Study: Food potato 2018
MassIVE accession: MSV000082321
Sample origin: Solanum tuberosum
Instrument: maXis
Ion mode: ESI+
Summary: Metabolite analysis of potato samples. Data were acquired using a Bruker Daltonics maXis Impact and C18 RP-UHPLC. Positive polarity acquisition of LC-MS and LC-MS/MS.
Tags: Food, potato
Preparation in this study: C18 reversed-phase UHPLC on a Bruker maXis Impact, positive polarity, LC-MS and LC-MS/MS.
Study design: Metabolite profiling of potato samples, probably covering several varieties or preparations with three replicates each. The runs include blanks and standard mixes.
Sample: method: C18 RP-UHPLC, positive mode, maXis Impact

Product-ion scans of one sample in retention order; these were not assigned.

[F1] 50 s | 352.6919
84.080 : 8
127.085 : 22
129.101 : 23
135.044 : 15
145.028 : 13
147.076 : 6
163.039 : 100
175.091 : 8
209.092 : 13
226.117 : 8

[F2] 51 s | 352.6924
117.032 : 6
129.100 : 4
135.043 : 15
136.075 : 3
145.027 : 12
163.039 : 100
164.042 : 5

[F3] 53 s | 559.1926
144.080 : 2
146.059 : 11
159.091 : 4
188.070 : 100
189.074 : 13
205.097 : 29
206.100 : 4

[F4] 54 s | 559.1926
144.080 : 2
146.059 : 11
159.091 : 4
188.070 : 100
189.073 : 13
205.097 : 29
206.100 : 4

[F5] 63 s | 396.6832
72.082 : 18
127.085 : 57
136.075 : 35
141.102 : 68
152.072 : 15
165.055 : 19
169.097 : 41
182.081 : 21
186.123 : 100
187.128 : 14

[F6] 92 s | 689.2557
139.038 : 2
144.080 : 92
145.083 : 13
147.044 : 4
167.033 : 2
171.091 : 2
217.097 : 100
218.100 : 19
307.081 : 11
308.085 : 8

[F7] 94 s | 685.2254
139.038 : 15
144.080 : 94
145.080 : 7
147.041 : 4
167.033 : 12
217.096 : 100
218.100 : 12
289.072 : 3
307.081 : 79
308.082 : 7

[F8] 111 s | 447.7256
105.066 : 18
136.074 : 26
175.118 : 23
229.094 : 13
259.119 : 100
260.122 : 13
284.114 : 21
288.203 : 12
302.125 : 27
406.174 : 24

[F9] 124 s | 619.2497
72.081 : 7
166.085 : 35
265.154 : 100
266.157 : 21
393.969 : 9
455.986 : 7
475.992 : 10
477.988 : 15
540.005 : 40
558.016 : 15

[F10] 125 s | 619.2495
72.081 : 13
120.079 : 5
163.038 : 8
166.085 : 39
265.154 : 100
266.157 : 17
393.971 : 4
477.988 : 8
540.006 : 21
558.015 : 7

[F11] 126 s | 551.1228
135.042 : 7
145.027 : 7
163.038 : 100
164.041 : 10
231.018 : 7
374.074 : 5
411.060 : 14
412.064 : 5
429.070 : 19
430.072 : 5

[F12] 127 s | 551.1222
135.042 : 6
145.028 : 5
163.038 : 100
164.043 : 9
255.020 : 5
273.028 : 6
387.059 : 4
393.049 : 4
411.058 : 13
429.069 : 18

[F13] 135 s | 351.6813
110.070 : 4
117.032 : 5
129.101 : 2
135.043 : 18
136.074 : 12
145.027 : 15
156.076 : 8
163.038 : 100
164.042 : 4
207.112 : 2

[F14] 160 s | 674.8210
136.073 : 100
233.089 : 30
250.116 : 17
261.084 : 17
278.110 : 46
317.105 : 16
354.210 : 21
371.237 : 20
463.141 : 15
480.167 : 25

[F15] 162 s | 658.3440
129.100 : 33
147.074 : 49
200.137 : 100
228.131 : 84
260.159 : 38
285.153 : 51
399.193 : 39
407.260 : 34
512.279 : 37
658.344 : 29

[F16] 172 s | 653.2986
136.073 : 81
147.043 : 21
175.116 : 20
183.110 : 22
201.120 : 100
229.115 : 27
279.092 : 12
368.224 : 18
385.252 : 32
556.312 : 34

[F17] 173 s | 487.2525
110.070 : 7
129.099 : 9
136.074 : 12
147.041 : 100
148.045 : 6
156.074 : 12
173.125 : 22
200.101 : 5
201.120 : 6
293.097 : 28

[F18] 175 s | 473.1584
111.042 : 3
119.046 : 3
129.099 : 3
147.041 : 100
148.044 : 11
165.052 : 2
213.087 : 2
293.097 : 25
294.100 : 4

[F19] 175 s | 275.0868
83.048 : 16
107.047 : 57
119.047 : 38
120.078 : 17
123.042 : 16
147.041 : 100
151.036 : 13
169.048 : 14
173.057 : 28
203.020 : 12

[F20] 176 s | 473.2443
86.095 : 7
102.053 : 5
129.100 : 14
136.073 : 6
147.041 : 100
148.045 : 11
183.145 : 9
187.141 : 16
293.097 : 18
385.211 : 5

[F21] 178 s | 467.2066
120.078 : 32
127.084 : 10
129.100 : 17
142.084 : 22
166.083 : 52
187.104 : 100
207.108 : 15
215.099 : 14
253.115 : 27
317.059 : 12

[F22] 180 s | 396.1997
84.080 : 6
86.095 : 7
110.068 : 10
116.068 : 5
120.078 : 11
129.100 : 11
136.073 : 100
137.076 : 7
235.139 : 9
295.159 : 6

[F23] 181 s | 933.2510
317.060 : 100
318.063 : 17
319.065 : 3
479.110 : 16
480.114 : 4
771.200 : 18
772.204 : 8
773.206 : 2
933.249 : 9

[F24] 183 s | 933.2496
317.059 : 100
318.063 : 17
319.065 : 3
479.109 : 15
480.114 : 4
771.199 : 16
772.202 : 7
933.250 : 8

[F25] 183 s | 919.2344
303.044 : 100
304.047 : 16
305.049 : 3
465.094 : 17
466.098 : 4
757.184 : 16
758.188 : 7
919.234 : 9

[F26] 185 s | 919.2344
303.044 : 100
304.047 : 16
305.049 : 2
465.094 : 17
466.098 : 4
757.184 : 15
758.187 : 7
919.234 : 9

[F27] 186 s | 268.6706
84.079 : 48
86.094 : 10
91.052 : 37
119.046 : 38
129.099 : 52
136.072 : 100
137.075 : 9
147.040 : 19
152.140 : 11
197.160 : 10

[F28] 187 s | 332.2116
86.094 : 100
110.068 : 6
120.078 : 22
132.098 : 75
137.021 : 17
155.113 : 16
173.125 : 85
183.110 : 10
201.118 : 19
219.129 : 72

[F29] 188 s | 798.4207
229.150 : 100
244.087 : 57
327.196 : 41
343.191 : 36
358.129 : 68
456.236 : 43
553.252 : 26
570.277 : 84
571.280 : 26
798.420 : 66

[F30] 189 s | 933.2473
317.059 : 100
318.062 : 17
319.064 : 3
479.109 : 18
480.112 : 5
771.198 : 18
772.202 : 8
933.248 : 12
